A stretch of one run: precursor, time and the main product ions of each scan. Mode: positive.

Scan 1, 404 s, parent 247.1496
    247.1517/124
    212.1234/110
    194.1190/53
    153.0051/44
    148.9832/44
    148.0635/46
    125.0660/83
    124.0622/999
    83.0300/41

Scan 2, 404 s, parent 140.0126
    126.0169/772
    117.0141/477
    111.0505/999
    96.9459/863
    95.9455/727
    82.9272/954
    82.9120/386

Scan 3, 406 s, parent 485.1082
    485.1106/999
    463.2384/139
    422.0295/148
    374.9724/148
    372.7797/132
    338.7571/139
    333.0271/171
    281.1271/135
    255.1025/203
    231.0439/164
    214.8743/129
    116.0540/139
    113.0344/139
    97.0380/177

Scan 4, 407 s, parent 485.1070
    485.1116/999
    482.3649/30
    436.8698/35
    435.4762/36
    420.7455/37
    370.9927/37
    337.1255/31
    307.9967/32
    288.0734/35
    245.9514/30
    216.8984/28
    209.8543/29
    118.9661/31
    80.9170/35

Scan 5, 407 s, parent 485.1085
    485.1088/999
    483.2159/33
    465.0393/15
    396.0054/20
    373.8838/15
    373.0863/17
    362.0760/20
    293.9912/18
    283.2501/15
    278.8721/15
    266.0024/15
    184.9215/17
    127.0506/17
    124.0582/16

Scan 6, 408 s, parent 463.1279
    371.1014/307
    355.0590/260
    299.0508/999
    297.0730/793
    283.0375/304
    282.0432/265
    281.0381/670
    265.0053/432
    227.0260/300
    225.0282/437
    223.0475/901
    208.0140/302
    207.0157/707
    190.9848/228

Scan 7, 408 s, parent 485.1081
    485.1099/999
    483.2110/16
    418.8048/16
    414.2384/18
    412.1345/15
    334.1707/15
    324.1213/17
    313.2092/16
    311.1151/16
    214.1380/25
    210.9657/18
    166.0449/18
    139.0137/18
    137.0684/15

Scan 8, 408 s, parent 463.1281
    355.0594/195
    299.0530/564
    298.0699/119
    297.0690/171
    281.0451/244
    266.0067/127
    248.9708/180
    226.0246/203
    225.0247/400
    223.0467/999
    209.0133/107
    207.0132/765
    190.9832/201
    149.0250/127

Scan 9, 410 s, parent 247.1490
    247.1517/136
    212.1262/302
    211.9689/60
    208.7526/71
    203.1193/221
    203.0012/69
    176.1021/77
    170.0915/67
    164.8958/94
    154.9197/56
    150.0681/56
    148.0648/133
    126.0601/85
    124.0621/999

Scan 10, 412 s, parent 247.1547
    247.1537/135
    222.1323/120
    206.1172/85
    203.1213/174
    194.1150/50
    190.1030/85
    189.1024/66
    176.1063/59
    166.0951/48
    165.0018/50
    148.0625/73
    143.0587/55
    125.0691/50
    124.0615/999

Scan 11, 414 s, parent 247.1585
    247.1557/106
    222.1309/42
    212.1295/66
    208.2396/40
    206.1227/119
    165.0890/45
    149.0695/58
    148.0621/47
    125.0630/120
    124.0615/999
    118.9134/41

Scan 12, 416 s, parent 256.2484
    256.2507/999
    252.9305/40
    221.0236/41
    220.9073/39
    217.8413/42
    201.0564/36
    199.0243/41
    153.1015/74
    141.1008/37
    138.8801/41
    130.9731/36
    89.0329/41
    84.9297/37
    80.9159/197

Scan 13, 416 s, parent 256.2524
    256.2509/999
    239.9665/50
    238.1600/77
    237.2118/55
    234.9247/188
    161.9653/61
    160.0777/61
    153.0401/81
    145.0679/54
    131.9205/66
    111.0901/67
    97.0760/76
    82.9141/118
    80.9167/55

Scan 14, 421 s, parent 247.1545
    247.1518/155
    212.1304/68
    206.1197/59
    165.0900/59
    148.0637/103
    124.0624/999

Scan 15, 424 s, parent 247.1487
    212.1352/63
    203.1252/64
    194.1123/71
    125.0628/112
    124.0619/999

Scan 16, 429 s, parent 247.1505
    247.1525/163
    221.1363/113
    206.1235/54
    194.1165/46
    148.0618/50
    125.0650/128
    124.0617/999

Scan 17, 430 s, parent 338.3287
    338.3314/999
    336.1353/119
    322.2377/111
    303.2899/211
    291.8782/97
    280.8777/105
    277.1638/108
    268.9334/116
    200.9982/138
    180.0529/95
    141.9329/95
    114.0631/95
    97.0733/113
    82.9154/108

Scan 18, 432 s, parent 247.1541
    247.1531/155
    221.1301/57
    206.1256/75
    185.1065/79
    165.0916/72
    148.0622/40
    125.0650/128
    124.0614/999

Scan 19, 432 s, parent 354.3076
    354.3082/346
    337.2443/147
    331.2908/999
    314.3028/123
    295.8248/162
    292.2518/129
    269.1275/147
    227.1610/150
    196.0835/120
    158.0376/150
    121.9689/159
    117.0466/218
    83.0536/153
    79.9900/120

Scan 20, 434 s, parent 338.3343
    338.3357/999
    322.3120/175
    291.9612/132
    238.1318/126
    209.0594/123
    195.1484/117
    181.0481/114
    179.0479/138
    149.1136/114
    135.0903/126
    132.9870/141
    121.0723/120
    114.0662/145
    101.0420/120

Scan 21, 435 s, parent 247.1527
    203.1246/56
    165.0898/51
    148.0672/102
    125.0644/59
    124.0611/999

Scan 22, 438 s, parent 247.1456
    148.0636/94
    125.0669/114
    124.0621/999

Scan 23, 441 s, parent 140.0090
    140.0089/999
    80.9163/180

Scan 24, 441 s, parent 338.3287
    338.3321/999
    279.0700/99
    217.0177/102
    209.0594/120
    195.0428/131
    149.1090/205
    140.0119/105
    125.0720/99
    124.0218/149
    109.0824/123
    100.0492/102
    96.0618/99
    95.0553/248
    83.0577/178

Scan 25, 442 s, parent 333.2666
    333.2669/999
    294.0860/99
    292.1983/104
    277.1273/137
    273.8820/127
    215.0141/97
    204.0910/94
    169.8533/99
    168.8449/149
    141.9558/87
    137.1082/94
    109.0368/102
    91.0186/85
    83.0574/99

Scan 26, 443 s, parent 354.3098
    354.3116/355
    332.2908/147
    331.2917/999
    315.2813/120
    314.2850/260
    313.2823/169
    295.1366/130
    253.1226/110
    149.0787/105
    143.0847/118
    107.9392/108
    101.0350/120
    101.0125/135
    85.0166/179

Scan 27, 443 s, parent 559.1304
    559.1305/999
    516.9980/82
    443.3009/68
    404.3511/78
    393.1077/80
    385.1906/70
    373.0955/82
    335.1764/72
    333.1070/76
    312.1343/78
    291.1438/70
    211.0814/84
    160.9977/92
    121.0731/80

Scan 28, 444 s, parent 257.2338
    257.2334/999
    205.1036/127
    199.0033/133
    187.1525/102
    182.0783/110
    171.0146/119
    139.0887/116
    117.0679/110
    103.0472/198
    89.0286/107
    85.0697/336
    85.0408/121
    82.9122/161
    80.9172/135

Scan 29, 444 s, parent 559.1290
    559.1285/999
    557.1749/29
    444.2715/29
    396.8759/29
    373.0905/51
    353.2605/42
    332.1302/37
    327.1449/37
    281.0836/46
    277.1350/54
    224.0564/35
    146.9370/30
    146.0114/40
    123.0147/29

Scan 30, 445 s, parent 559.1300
    559.1313/999
    373.0974/31
    358.0666/14
    357.0525/16
    302.1992/25
    301.2007/23
    301.0453/15
    293.1044/12
    254.9077/12
    223.0517/16
    181.0611/12
    123.0196/11
    115.0462/12
    99.9579/11

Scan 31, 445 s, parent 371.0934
    371.0921/222
    369.1847/176
    357.0611/160
    355.0597/999
    285.9936/190
    284.9970/499
    281.0392/222
    268.9737/126
    266.9861/400
    265.0189/102
    250.9553/132
    249.9780/116
    237.0985/110
    132.9904/116

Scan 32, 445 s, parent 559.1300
    559.1293/999
    426.0344/9
    417.0245/10
    374.8520/9
    374.0967/13
    373.0963/9
    372.0881/10
    371.0954/11
    301.2001/28
    285.9894/10
    283.0386/9
    225.0484/10
    224.0500/10
    223.0460/21

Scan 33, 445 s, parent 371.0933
    371.0882/124
    369.1830/97
    357.0616/202
    356.0567/275
    355.0633/999
    311.1379/92
    299.0497/101
    284.9991/464
    284.0150/131
    266.9873/335
    250.9523/202
    133.0753/85
    91.0232/94
    80.9157/166

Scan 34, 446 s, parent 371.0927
    371.0908/146
    369.2687/126
    369.1853/258
    357.0623/196
    356.0654/277
    355.0606/999
    352.2187/75
    329.9718/82
    299.0512/112
    287.9836/87
    284.9977/260
    281.0393/126
    178.9466/70
    80.9176/98

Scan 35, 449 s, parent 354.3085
    354.3037/160
    331.2933/999
    320.2947/107
    313.2813/598
    295.2665/125
    295.1054/125
    201.1118/109
    135.0597/169
    131.0661/183
    113.0521/195
    99.0349/111
    90.9455/127
    80.9158/165
    74.9944/139

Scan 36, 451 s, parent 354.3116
    354.3101/999
    332.2946/302
    331.2916/853
    314.2859/148
    313.2819/413
    267.2326/84
    238.9810/84
    216.9009/80
    170.9847/82
    150.0782/86
    95.0532/88
    89.0124/82
    76.9741/148
    74.9929/199

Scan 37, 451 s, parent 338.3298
    338.3342/999
    321.3196/240
    305.1987/137
    247.1247/128
    219.0449/125
    209.0615/140
    182.1050/152
    179.1628/112
    153.1033/112
    121.0751/125
    121.0354/118
    110.0437/165
    107.9391/152
    85.0743/115

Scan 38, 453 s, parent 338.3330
    338.3318/999
    321.3063/123
    318.9493/73
    303.2896/124
    254.2384/99
    234.9903/73
    234.0850/67
    218.0912/69
    123.0214/78
    121.0788/64
    97.0720/64
    95.0556/131
    85.0780/72
    83.0547/142

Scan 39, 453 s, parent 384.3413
    341.3398/109
    339.3241/177
    338.3335/999
    337.3332/101
    321.3128/183
    249.1272/117
    198.0330/101
    193.1708/99
    164.0608/101
    124.0320/99
    111.0900/129
    109.0777/122
    85.0689/96
    83.0563/155

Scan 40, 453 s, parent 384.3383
    382.1957/42
    340.3413/56
    339.3374/125
    338.3334/999
    321.3078/104
    208.8731/61
    170.1361/76
    142.1001/69
    97.0347/49
    83.0546/72

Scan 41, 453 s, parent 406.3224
    406.3245/999
    392.1479/85
    387.1592/74
    372.8785/83
    360.3250/143
    279.1497/89
    277.1584/92
    273.1422/107
    236.9962/72
    223.0808/76
    176.9878/74
    166.0662/83
    160.9759/114
    147.0530/67

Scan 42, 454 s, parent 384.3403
    340.3455/79
    339.3358/196
    338.3313/999
    325.1925/77
    325.1559/77
    321.3078/79
    297.1627/68
    253.0939/56
    159.0587/61
    149.1081/98
    128.0798/60
    121.0760/64
    97.0739/107
    96.0608/59

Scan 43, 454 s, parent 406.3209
    406.3240/999
    366.2473/63
    360.3009/63
    253.7735/68
    235.0365/84
    205.0625/63
    173.9838/63
    160.0979/65
    148.9836/95
    139.1260/74
    123.0129/93
    117.0261/84
    107.9373/74
    96.8926/63

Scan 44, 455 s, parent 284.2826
    284.2839/999
    253.8880/38
    239.1218/34
    231.8900/32
    194.0695/34
    190.8602/40
    139.0146/32
    126.0758/37
    113.0700/38
    109.0801/36
    99.0112/34
    95.0569/44
    85.0680/44
    80.9172/84

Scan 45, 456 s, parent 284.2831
    284.2816/999
    266.0399/76
    261.9055/83
    213.2185/78
    209.0726/76
    179.0893/152
    163.0533/106
    158.1378/116
    137.0362/91
    119.0606/93
    102.1007/87
    97.0734/146
    95.0575/135
    80.9165/140

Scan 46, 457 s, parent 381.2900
    381.2879/999
    379.2521/130
    364.3124/123
    355.8387/123
    338.3276/448
    323.1242/140
    309.1226/149
    236.8180/123
    233.0625/130
    207.0774/175
    123.0552/140
    109.0361/136
    107.9373/126
    90.9459/130

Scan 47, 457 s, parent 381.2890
    381.2896/999
    338.3336/153
    307.1136/79
    266.8423/72
    209.0495/153
    193.1631/83
    193.0865/85
    140.8796/70
    132.9640/75
    123.0892/81
    123.0130/83
    101.0314/81
    97.0729/104
    82.9147/75

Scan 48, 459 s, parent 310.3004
    310.3003/999
    293.2658/156
    240.2208/74
    197.1711/129
    181.1367/63
    163.1244/101
    157.1160/77
    142.1045/67
    111.0533/66
    105.0648/92
    97.0728/177
    83.0546/223
    82.9790/87
    81.0395/159

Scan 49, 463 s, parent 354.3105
    354.3087/715
    349.2957/105
    332.2995/140
    331.2925/999
    314.2817/122
    313.2805/546
    266.9946/110
    181.1058/93
    131.0674/95
    113.0512/304
    111.0468/125
    102.0182/105
    99.0308/238
    83.0186/95

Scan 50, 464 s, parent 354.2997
    352.2037/108
    336.3066/102
    332.2955/382
    331.2935/999
    313.2806/230
    310.3260/100
    175.0959/116
    137.0728/180
    123.0558/113
    111.0359/158
    97.0172/100
    95.0499/119
    82.9137/111
    74.9959/191

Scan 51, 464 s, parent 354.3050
    336.8043/80
    332.2971/245
    331.2916/999
    330.2700/76
    329.2888/86
    314.2845/233
    313.2825/394
    129.0509/76
    113.0494/96
    111.0362/94
    101.0144/219
    99.0317/82
    85.0146/78
    74.9980/143

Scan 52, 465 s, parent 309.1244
    307.1948/478
    307.1037/387
    293.2726/999
    254.8520/352
    254.2336/338
    198.1715/359
    165.0114/359
    163.0505/310
    151.1262/408
    135.0930/471
    100.0492/436
    97.0359/422
    83.0575/457
    81.0389/443

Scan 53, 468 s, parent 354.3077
    354.3099/645
    333.2932/189
    332.2966/501
    332.1725/162
    331.2946/999
    314.2888/147
    313.2876/315
    295.2727/207
    190.1173/126
    187.0944/123
    147.0593/222
    131.0651/150
    123.0179/222
    99.0342/177

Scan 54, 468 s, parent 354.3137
    354.3166/476
    332.2946/316
    331.2930/999
    313.2795/648
    311.2688/142
    147.0633/152
    119.0653/196
    101.0129/212
    97.0730/139
    94.9870/125
    86.9977/182
    85.0170/169
    76.9742/169
    74.9945/324

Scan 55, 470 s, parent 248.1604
    166.0916/47
    165.0921/53
    148.0649/141
    125.0654/50
    124.0617/999

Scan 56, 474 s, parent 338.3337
    338.3329/999
    336.2034/154
    321.3009/211
    319.2271/121
    301.2825/126
    278.1258/92
    184.8687/174
    184.1501/101
    163.1275/241
    155.0805/117
    142.0963/105
    135.0949/128
    128.0842/89
    83.0529/94

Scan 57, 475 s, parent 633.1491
    633.1488/999
    631.2874/65
    623.0460/67
    384.7637/59
    352.8891/56
    342.9666/61
    318.9899/67
    301.1911/77
    269.0083/59
    237.1093/59
    225.0912/88
    219.0166/77
    218.9042/61
    162.8828/59

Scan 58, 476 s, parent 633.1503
    633.1508/999
    631.4796/28
    594.0789/29
    430.8603/28
    377.6567/26
    372.0901/31
    358.0719/27
    357.0630/36
    329.1603/26
    206.9775/30
    198.8573/32
    143.0440/26
    123.0172/28
    80.9159/28

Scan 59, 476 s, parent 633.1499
    633.1501/999
    631.4461/17
    590.6913/13
    482.8141/12
    384.9043/10
    375.0815/11
    373.0901/44
    372.0965/16
    356.0687/21
    279.1091/10
    267.0138/12
    250.1042/12
    223.0498/28
    169.0604/10

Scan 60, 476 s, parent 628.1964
    446.1083/167
    445.1083/247
    373.0851/259
    372.0927/406
    371.0934/599
    360.0124/169
    356.0641/207
    355.0591/999
    299.0486/217
    281.0408/213
    266.9823/201
    225.0230/195
    223.0484/342
    207.0167/177

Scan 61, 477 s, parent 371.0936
    369.4228/371
    369.1523/158
    357.0612/185
    356.0603/223
    355.0637/999
    317.2025/141
    286.9888/302
    284.9996/374
    268.0038/220
    266.9853/762
    254.8037/148
    250.9636/172
    249.9723/165
    80.9179/168

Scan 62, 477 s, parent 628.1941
    445.1115/208
    372.0931/352
    371.0915/999
    355.0607/577
    300.0526/102
    299.0496/267
    297.0685/173
    284.9961/173
    281.0370/281
    266.9876/190
    225.0302/357
    223.0463/450
    209.0027/122
    207.0164/388

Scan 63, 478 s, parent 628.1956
    446.1145/192
    445.1192/144
    373.0817/203
    372.0915/354
    371.0933/999
    359.0209/164
    356.0608/267
    355.0602/424
    325.8417/256
    282.0317/175
    266.9858/241
    265.0059/236
    225.0289/160
    223.0456/341

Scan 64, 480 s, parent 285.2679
    285.2672/999
    283.1433/64
    283.1066/91
    220.1635/62
    216.9078/91
    197.0692/62
    189.0971/65
    146.9812/56
    141.1008/59
    137.0715/59
    126.9398/64
    113.0327/61
    101.0299/56
    83.0536/57

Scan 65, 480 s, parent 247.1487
    189.0933/50
    148.0648/70
    125.0648/111
    124.0618/999

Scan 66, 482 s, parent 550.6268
    550.6285/999
    548.0414/95
    547.3578/85
    433.2891/54
    418.7207/46
    354.2745/55
    240.0431/45
    236.8803/82
    225.0909/51
    191.1643/57
    171.9846/53
    123.0190/70
    81.0390/56
    80.9171/106

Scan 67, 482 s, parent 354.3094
    354.3074/359
    332.2967/370
    331.2920/999
    313.2789/314
    257.2163/130
    209.0764/125
    117.0490/143
    113.0514/250
    101.0122/148
    99.0348/243
    97.0701/132
    89.0114/180
    76.9736/324
    74.9934/227

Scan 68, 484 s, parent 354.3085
    354.3111/320
    332.2944/215
    331.2931/999
    314.2826/105
    313.2801/208
    295.2702/87
    293.1754/68
    113.0527/114
    111.0365/69
    101.0129/112
    99.0340/102
    94.9872/83
    76.9731/64
    74.9950/140

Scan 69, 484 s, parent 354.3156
    354.3126/480
    332.2945/149
    331.2932/999
    313.2804/252
    296.2824/153
    295.2674/169
    234.1245/79
    197.1504/67
    131.0677/89
    129.0480/75
    113.0543/207
    99.0331/75
    97.0732/90
    85.0158/101

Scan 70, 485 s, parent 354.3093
    354.3121/858
    349.3008/135
    332.3000/283
    331.2899/999
    313.2780/540
    295.2751/140
    147.0603/123
    131.0634/222
    113.0498/194
    109.0749/111
    101.0146/100
    99.0343/199
    85.0161/115
    74.9945/166

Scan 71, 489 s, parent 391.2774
    389.3469/113
    389.2845/120
    334.1973/110
    298.9843/110
    250.2928/135
    235.1138/126
    213.0966/196
    189.1291/107
    184.8652/123
    167.0145/205
    149.0012/999
    141.9302/113
    124.0480/107
    123.0546/116

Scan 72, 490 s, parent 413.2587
    413.2587/999
    411.2378/77
    371.1467/38
    342.1535/35
    341.1499/42
    337.8285/38
    324.1445/37
    301.1304/128
    226.9390/43
    226.0550/37
    167.0498/36
    96.8938/47
    88.0451/48
    80.9184/48

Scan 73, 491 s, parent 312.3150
    312.3148/999
    310.3018/264
    293.2690/150
    241.2256/63
    217.1094/57
    189.0944/61
    184.8722/57
    158.1259/53
    149.1083/63
    144.1163/90
    143.8983/53
    102.0670/92
    95.0586/58
    80.9176/99

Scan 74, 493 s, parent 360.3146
    360.3188/999
    356.9726/58
    325.2213/57
    325.1212/51
    301.1657/51
    254.1209/64
    243.8364/58
    242.8378/64
    190.8870/115
    184.8702/273
    167.0927/69
    147.0170/47
    82.9177/73
    80.9138/64

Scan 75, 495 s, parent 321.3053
    321.3100/999
    319.1720/93
    265.1383/74
    261.1044/71
    249.1023/73
    136.0930/76
    135.0933/87
    121.0757/128
    111.0901/109
    97.0723/169
    95.0579/136
    85.0386/82
    83.0534/136
    79.0271/85

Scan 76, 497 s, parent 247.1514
    247.1535/154
    206.1230/62
    165.0949/80
    148.0626/61
    125.0642/136
    124.0617/999

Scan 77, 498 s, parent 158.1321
    158.1343/999
    135.9561/79
    111.0963/69
    103.0691/82

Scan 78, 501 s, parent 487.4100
    485.2830/782
    485.2377/999
    429.1373/445
    370.1813/963
    369.7751/614
    345.1372/831
    222.0151/469
    215.0498/493
    184.8694/987
    155.0480/554
    138.8793/445
    137.0704/529
    137.0333/590
    123.0556/794

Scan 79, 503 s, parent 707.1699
    707.1736/999
    705.0084/126
    542.7932/132
    490.2783/150
    479.2223/144
    457.8038/138
    442.9333/132
    381.1776/126
    351.2586/159
    330.2376/129
    221.1333/132
    219.0807/135
    207.0112/126
    202.8838/126

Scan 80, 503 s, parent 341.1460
    339.3401/999
    322.3078/147
    304.2943/109
    281.1425/63
    151.1213/66
    150.1143/125
    135.0912/96
    121.0769/97
    115.0670/98
    109.0750/67
    97.0738/126
    97.0338/81
    84.0587/85
    83.0548/118

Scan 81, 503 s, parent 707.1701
    707.1732/999
    650.6048/40
    467.3242/35
    351.0827/38
    323.6855/40
    299.0526/37
    291.2092/44
    270.8596/38
    243.0331/38
    237.1724/43
    184.8695/64
    181.0653/91
    141.0657/33
    131.0424/37

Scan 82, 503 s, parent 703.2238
    446.1216/451
    445.1174/395
    429.0753/458
    371.0899/583
    342.0108/389
    341.0065/444
    300.8038/347
    297.0781/402
    284.9962/513
    281.0369/999
    223.0541/368
    187.0152/458
    184.8691/624
    167.0377/361

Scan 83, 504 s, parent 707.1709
    707.1706/999
    705.5369/19
    545.6959/19
    447.1082/35
    441.0964/22
    373.1027/22
    372.0926/37
    360.7542/19
    355.0597/26
    335.0989/18
    287.0153/20
    225.0431/28
    224.0483/21
    207.0128/21

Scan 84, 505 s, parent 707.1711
    707.1711/999
    705.3950/11
    497.6909/8
    448.1078/12
    429.0844/10
    373.0900/21
    372.0923/22
    371.1007/16
    359.0226/15
    358.0621/9
    357.0615/16
    355.0615/21
    281.0387/18
    266.9872/10

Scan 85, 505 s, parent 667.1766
    431.0858/252
    430.0864/474
    429.0830/999
    384.9418/183
    359.0195/420
    355.0597/457
    343.0041/233
    341.0024/163
    299.0504/144
    225.0243/324
    221.0689/224
    207.0167/300
    149.0181/246
    147.0462/327

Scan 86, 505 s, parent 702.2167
    446.1222/201
    445.1149/617
    430.0816/257
    429.0812/331
    373.0900/201
    372.0936/478
    371.0915/999
    359.0198/261
    356.0629/274
    355.0605/419
    299.0510/459
    281.0361/412
    223.0478/456
    207.0139/172

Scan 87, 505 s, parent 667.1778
    665.4399/155
    484.9557/141
    445.1001/246
    433.0912/144
    431.0913/240
    430.0805/316
    429.0829/999
    373.1059/164
    355.0573/202
    344.0083/173
    342.0157/185
    341.0094/393
    207.0148/138
    184.8712/173

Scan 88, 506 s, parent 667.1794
    665.4576/191
    445.1064/198
    431.0894/399
    430.0827/999
    429.0831/982
    402.9870/248
    359.0205/453
    355.0697/352
    341.0122/238
    299.0603/188
    235.1271/168
    209.0570/154
    148.0462/168
    147.0437/158

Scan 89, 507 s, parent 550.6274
    550.6274/999
    548.6132/35
    440.0957/30
    435.1899/36
    366.7638/31
    311.1190/32
    298.3359/104
    268.0987/33
    250.1327/38
    242.8406/32
    206.9980/30
    140.9436/33
    123.0135/35
    80.9177/32

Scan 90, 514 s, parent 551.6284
    551.6367/999
    550.0970/144
    437.2042/131
    384.2282/128
    364.2798/138
    353.1620/131
    320.8279/144
    305.0237/125
    302.1288/157
    235.0785/128
    171.9927/144
    168.0710/151
    164.0631/190
    163.1347/167

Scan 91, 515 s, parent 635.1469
    635.1454/999
    633.4689/210
    633.1464/518
    564.6569/173
    533.4169/193
    477.3725/142
    418.9665/169
    409.1773/142
    379.2036/142
    325.1601/163
    325.1067/183
    291.1939/152
    180.0536/156
    124.0621/200

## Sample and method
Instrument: maXis
Run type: blank
Title: 20200205 FecalKit LCMS Evaluation
Repository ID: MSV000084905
